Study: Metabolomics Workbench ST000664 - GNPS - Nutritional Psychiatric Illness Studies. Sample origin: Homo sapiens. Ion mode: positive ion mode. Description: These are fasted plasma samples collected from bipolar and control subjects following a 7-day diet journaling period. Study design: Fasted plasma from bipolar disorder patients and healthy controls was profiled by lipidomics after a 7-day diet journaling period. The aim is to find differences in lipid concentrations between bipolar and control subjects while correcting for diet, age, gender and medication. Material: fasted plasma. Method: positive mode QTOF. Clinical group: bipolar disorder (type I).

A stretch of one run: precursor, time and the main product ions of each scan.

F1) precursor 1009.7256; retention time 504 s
No.	m/z	intensidade
1	184.073	12
2	815.699	100
3	1009.733	21

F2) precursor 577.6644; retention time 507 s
No.	m/z	intensidade
1	121.100	63
2	195.036	100
3	237.088	66
4	265.250	47
5	383.366	56
6	425.400	30
7	560.462	34

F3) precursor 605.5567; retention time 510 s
No.	m/z	intensidade
1	217.016	9
2	250.249	5
3	251.258	3
4	252.273	7
5	253.272	9
6	264.268	100
7	265.271	97
8	282.278	18
9	283.285	11
10	340.349	3
11	411.042	4
12	575.588	8
13	575.612	4
14	587.597	38
15	603.611	5

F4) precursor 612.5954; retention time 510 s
No.	m/z	intensidade
1	264.267	34
2	313.273	40
3	339.290	49
4	577.516	100
5	579.544	3
6	594.606	10
7	595.528	7
8	595.570	4

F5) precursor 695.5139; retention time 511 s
No.	m/z	intensidade
1	295.194	10
2	313.200	2
3	323.226	15
4	341.236	4
5	379.254	2
6	575.471	1
7	579.467	2
8	580.536	21
9	635.490	42
10	653.501	2
11	678.498	1
12	695.511	100

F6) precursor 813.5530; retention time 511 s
No.	m/z	intensidade
1	184.073	68
2	217.017	58
3	264.267	3
4	619.523	100
5	633.634	8
6	795.687	25
7	813.547	46

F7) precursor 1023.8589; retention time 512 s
No.	m/z	intensidade
1	184.073	11
2	725.593	46
3	726.098	4
4	829.713	100
5	1023.861	26

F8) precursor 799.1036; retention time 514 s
No.	m/z	intensidade
1	217.019	58
2	393.036	4
3	411.048	100
4	587.063	6
5	605.077	31
6	799.105	15

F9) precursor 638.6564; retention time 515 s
No.	m/z	intensidade
1	59.063	20
2	267.287	3
3	280.296	13
4	339.291	45
5	341.311	7
6	341.324	4
7	580.555	6
8	602.616	8
9	603.529	98
10	620.619	25
11	621.311	28
12	638.650	100

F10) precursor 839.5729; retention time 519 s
No.	m/z	intensidade
1	184.073	5
2	217.018	34
3	645.543	100
4	655.613	6
5	656.622	20
6	762.506	4
7	779.618	5
8	780.618	56
9	839.572	65

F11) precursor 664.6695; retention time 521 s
No.	m/z	intensidade
1	59.062	14
2	266.288	2
3	278.285	7
4	279.288	10
5	280.291	3
6	297.303	2
7	606.616	2
8	628.632	5
9	629.529	2
10	646.641	51
11	647.538	2
12	664.666	100

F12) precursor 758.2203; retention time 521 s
No.	m/z	intensidade
1	147.066	1
2	149.046	1
3	184.073	16
4	207.031	2
5	221.084	3
6	267.000	1
7	281.052	13
8	295.101	1
9	299.060	2
10	326.966	2
11	341.019	7
12	355.069	5
13	359.030	1
14	400.982	1
15	415.038	5
16	429.088	9
17	503.107	12
18	755.784	1
19	758.222	100

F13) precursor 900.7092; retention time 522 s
No.	m/z	intensidade
1	59.063	7
2	184.075	4
3	195.036	27
4	253.089	90
5	575.504	6
6	577.515	6
7	579.518	3
8	601.526	7
9	603.539	5
10	627.466	7
11	695.637	8
12	706.677	15
13	717.607	15
14	763.514	3
15	823.607	4
16	840.566	5
17	840.670	4
18	840.700	3
19	841.607	100
20	842.651	6
21	842.687	5
22	865.582	3
23	865.708	6

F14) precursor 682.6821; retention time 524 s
No.	m/z	intensidade
1	59.062	16
2	264.269	1
3	265.274	1
4	278.286	2
5	553.305	1
6	606.607	4
7	609.390	3
8	619.611	1
9	619.637	2
10	624.633	4
11	637.632	1
12	647.583	2
13	664.624	1
14	664.644	2
15	665.456	3
16	665.477	1
17	665.624	2
18	680.386	1
19	680.508	2
20	682.679	100

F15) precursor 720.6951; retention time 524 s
No.	m/z	intensidade
1	59.063	9
2	264.269	1
3	317.202	1
4	369.354	3
5	579.531	11
6	579.554	3
7	605.537	1
8	619.538	1
9	635.554	2
10	644.636	6
11	660.620	2
12	662.632	1
13	718.410	1
14	720.695	100

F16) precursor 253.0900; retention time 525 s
No.	m/z	intensidade
1	59.063	38
2	116.969	68
3	134.979	7
4	195.036	100
5	253.089	11

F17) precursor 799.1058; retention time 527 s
No.	m/z	intensidade
1	217.018	59
2	411.047	100
3	587.057	8
4	605.078	30
5	781.094	4
6	799.106	17

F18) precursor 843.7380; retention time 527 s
No.	m/z	intensidade
1	59.063	53
2	184.073	100
3	430.378	5
4	445.372	5
5	783.471	6
6	785.573	3
7	835.668	4

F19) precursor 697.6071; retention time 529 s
No.	m/z	intensidade
1	59.063	15
2	161.133	3
3	293.211	11
4	294.213	8
5	311.222	9
6	312.226	6
7	369.350	69
8	370.356	100
9	680.565	17
10	697.607	97

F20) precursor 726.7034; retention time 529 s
No.	m/z	intensidade
1	59.063	8
2	100.112	13
3	323.225	19
4	341.245	8
5	341.304	7
6	357.203	10
7	358.205	8
8	369.349	5
9	370.355	8
10	379.254	4
11	453.359	14
12	467.401	15
13	481.376	5
14	495.476	8
15	523.470	100
16	551.486	4
17	551.519	14
18	579.540	6
19	611.515	5
20	639.651	5
21	658.608	5
22	663.552	4
23	665.536	5
24	667.471	8
25	667.494	15
26	709.528	9
27	709.598	4
28	726.701	58

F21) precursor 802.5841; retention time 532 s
No.	m/z	intensidade
1	184.073	61
2	185.078	8
3	267.269	8
4	341.307	53
5	359.315	74
6	427.252	100
7	483.388	13
8	599.504	6
9	767.552	3
10	785.568	17

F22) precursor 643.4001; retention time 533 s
No.	m/z	intensidade
1	341.305	49
2	342.309	47
3	606.619	3
4	607.565	19
5	608.567	100
6	610.185	5
7	626.580	6

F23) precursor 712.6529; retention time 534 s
No.	m/z	intensidade
1	70.068	3
2	88.076	47
3	439.343	2
4	467.357	4
5	647.573	2
6	676.663	2
7	694.673	11
8	712.649	100

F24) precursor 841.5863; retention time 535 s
No.	m/z	intensidade
1	217.018	53
2	647.557	100
3	841.580	83

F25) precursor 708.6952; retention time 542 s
No.	m/z	intensidade
1	59.063	14
2	264.269	1
3	407.316	1
4	409.334	4
5	411.348	6
6	435.348	8
7	437.363	3
8	439.379	1
9	463.378	2
10	465.396	1
11	467.414	1
12	491.411	1
13	493.426	1
14	521.458	1
15	547.471	1
16	549.488	14
17	575.505	4
18	603.537	2
19	632.635	5
20	648.565	1
21	650.644	1
22	691.593	1
23	706.406	1
24	708.697	100

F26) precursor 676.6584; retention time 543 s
No.	m/z	intensidade
1	262.253	11
2	264.268	8
3	290.284	16
4	292.299	5
5	640.639	10
6	658.649	100
7	676.652	54

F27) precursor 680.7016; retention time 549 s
No.	m/z	intensidade
1	59.063	16
2	365.333	1
3	367.333	1
4	369.352	20
5	427.014	2
6	495.268	7
7	551.331	9
8	565.506	1
9	607.387	8
10	620.499	2
11	620.521	1
12	621.048	2
13	622.653	1
14	638.515	1
15	645.566	8
16	662.645	1
17	662.673	4
18	663.451	33
19	678.503	1
20	680.702	100

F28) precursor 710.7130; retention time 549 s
No.	m/z	intensidade
1	59.063	13
2	411.341	2
3	411.365	1
4	437.355	1
5	439.379	8
6	465.395	14
7	467.411	8
8	493.426	22
9	521.454	8
10	549.492	2
11	550.501	1
12	623.647	1
13	634.653	1
14	647.654	1
15	652.662	2
16	708.491	1
17	710.712	100

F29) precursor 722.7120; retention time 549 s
No.	m/z	intensidade
1	59.063	13
2	264.272	1
3	369.354	1
4	423.345	1
5	425.362	2
6	449.362	1
7	451.376	1
8	463.379	1
9	477.400	1
10	521.456	1
11	575.502	1
12	607.575	1
13	623.644	1
14	646.648	4
15	664.660	1
16	704.699	1
17	705.482	1
18	720.397	1
19	722.711	100

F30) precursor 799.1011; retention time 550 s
No.	m/z	intensidade
1	217.018	55
2	393.037	3
3	411.047	100
4	587.061	4
5	605.076	31
6	799.102	17

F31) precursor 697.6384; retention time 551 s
No.	m/z	intensidade
1	59.063	14
2	133.091	1
3	282.277	2
4	312.236	2
5	339.286	3
6	340.295	2
7	341.324	1
8	342.315	3
9	369.354	8
10	370.355	9
11	371.346	1
12	381.326	4
13	382.315	1
14	424.341	1
15	438.367	2
16	439.371	1
17	452.374	1
18	496.431	2
19	537.490	1
20	538.497	5
21	580.546	4
22	581.533	4
23	582.541	7
24	592.536	1
25	652.654	1
26	679.679	8
27	680.572	1
28	697.631	100

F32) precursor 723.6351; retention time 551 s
No.	m/z	intensidade
1	59.062	35
2	60.064	1
3	323.225	17
4	341.237	4
5	379.252	3
6	423.338	2
7	424.352	2
8	425.365	2
9	426.376	2
10	450.373	4
11	452.377	2
12	477.393	1
13	521.463	4
14	522.459	8
15	523.532	2
16	562.476	2
17	576.514	2
18	608.574	1
19	624.649	2
20	647.655	6
21	663.521	19
22	665.663	1
23	705.690	2
24	706.496	2
25	706.535	2
26	721.343	3
27	723.637	100

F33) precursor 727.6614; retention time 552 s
No.	m/z	intensidade
1	59.063	100
2	60.065	13
3	324.231	11
4	369.353	12
5	432.373	6
6	499.370	5
7	533.344	5
8	608.490	7
9	612.545	9
10	645.635	12
11	664.531	18
12	667.505	6
13	668.519	7
14	669.533	7
15	686.430	9
16	709.615	4
17	709.694	4

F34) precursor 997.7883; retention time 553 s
No.	m/z	intensidade
1	429.373	100
2	430.382	10
3	445.369	28
4	488.435	3
5	503.426	4
6	997.787	99

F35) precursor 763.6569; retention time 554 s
No.	m/z	intensidade
1	59.063	19
2	184.072	49
3	185.074	12
4	319.197	4
5	370.363	3
6	441.396	7
7	573.471	6
8	646.647	48
9	647.537	9
10	647.557	19
11	664.664	20
12	681.619	56
13	681.671	8
14	763.659	100

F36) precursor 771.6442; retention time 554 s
No.	m/z	intensidade
1	59.063	25
2	184.072	18
3	341.300	9
4	341.322	8
5	342.310	7
6	352.226	4
7	360.359	4
8	370.227	5
9	577.561	5
10	610.869	3
11	611.876	32
12	612.889	10
13	630.561	13
14	640.629	3
15	686.638	57
16	689.572	100
17	689.657	20
18	706.441	3
19	711.557	28
20	711.588	5
21	711.631	3
22	729.583	5
23	736.524	7
24	754.606	5
25	754.648	9

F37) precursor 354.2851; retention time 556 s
No.	m/z	intensidade
1	59.052	14
2	87.045	6
3	89.058	2
4	101.095	4
5	103.077	46
6	119.065	3
7	146.875	3
8	163.136	10
9	175.132	27
10	175.153	2
11	232.976	2
12	233.991	6
13	312.018	2
14	337.190	4
15	337.255	8
16	354.285	100

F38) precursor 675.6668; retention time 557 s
No.	m/z	intensidade
1	360.351	41
2	638.574	4
3	640.625	100
4	641.692	4
5	642.069	3
6	642.286	9
7	642.482	3
8	642.670	3
9	658.638	6
10	675.660	13

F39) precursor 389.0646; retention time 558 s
No.	m/z	intensidade
1	116.968	29
2	134.979	4
3	195.037	100
4	371.056	21
5	389.065	7

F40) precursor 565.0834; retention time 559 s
No.	m/z	intensidade
1	116.968	3
2	195.036	29
3	310.998	5
4	329.006	13
5	353.047	3
6	371.054	100
7	565.087	11

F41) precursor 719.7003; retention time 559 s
No.	m/z	intensidade
1	59.063	18
2	60.066	3
3	62.061	3
4	184.095	2
5	185.074	1
6	281.283	4
7	363.308	2
8	640.635	17
9	641.627	12
10	641.653	2
11	642.613	1
12	678.496	2
13	680.621	36
14	684.639	6
15	719.698	100

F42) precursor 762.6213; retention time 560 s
No.	m/z	intensidade
1	184.074	6
2	463.377	13
3	465.395	67
4	491.409	33
5	517.432	7
6	519.442	36
7	545.458	37
8	547.475	10
9	573.488	25
10	575.500	3
11	601.520	10
12	680.621	100
13	702.602	7
14	727.622	3
15	745.633	8

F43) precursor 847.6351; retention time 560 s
No.	m/z	intensidade
1	116.966	5
2	195.036	100
3	680.625	5
4	847.642	32

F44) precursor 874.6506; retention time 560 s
No.	m/z	intensidade
1	195.035	4
2	217.018	44
3	575.509	4
4	680.620	100
5	874.650	89

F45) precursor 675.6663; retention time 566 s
No.	m/z	intensidade
1	360.353	16
2	640.628	100
3	675.666	7

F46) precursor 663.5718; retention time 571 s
No.	m/z	intensidade
1	161.132	3
2	277.215	14
3	295.228	23
4	369.351	100
5	495.272	3
6	607.395	4
7	663.564	52

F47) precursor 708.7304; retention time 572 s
No.	m/z	intensidade
1	59.063	11
2	109.099	1
3	165.167	2
4	367.327	3
5	367.337	1
6	369.339	3
7	369.364	10
8	370.361	7
9	411.359	5
10	650.671	13
11	673.614	14
12	690.703	2
13	691.585	5
14	708.736	100

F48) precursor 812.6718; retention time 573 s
No.	m/z	intensidade
1	177.162	1
2	184.075	10
3	197.082	7
4	313.277	2
5	465.384	1
6	467.408	8
7	491.406	1
8	517.419	1
9	517.444	1
10	539.409	2
11	539.438	1
12	545.469	1
13	549.483	1
14	567.448	1
15	573.488	8
16	575.498	4
17	575.519	2
18	589.530	2
19	599.504	1
20	603.448	1
21	623.496	1
22	627.532	3
23	744.617	1
24	763.635	1
25	777.634	1
26	794.732	1
27	795.641	12
28	812.662	100

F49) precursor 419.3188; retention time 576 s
No.	m/z	intensidade
1	57.072	8
2	57.079	7
3	59.065	8
4	71.086	29
5	85.104	26
6	116.965	4
7	127.144	6
8	127.154	8
9	149.023	79
10	183.104	2
11	195.042	10
12	275.165	35
13	358.941	7
14	384.292	14
15	402.225	14
16	419.316	100

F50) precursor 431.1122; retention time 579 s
No.	m/z	intensidade
1	116.969	19
2	195.036	68
3	237.083	100
4	431.109	11

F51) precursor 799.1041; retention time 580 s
No.	m/z	intensidade
1	217.018	57
2	393.035	4
3	411.048	100
4	587.057	4
5	605.074	32
6	795.637	6
7	799.107	20
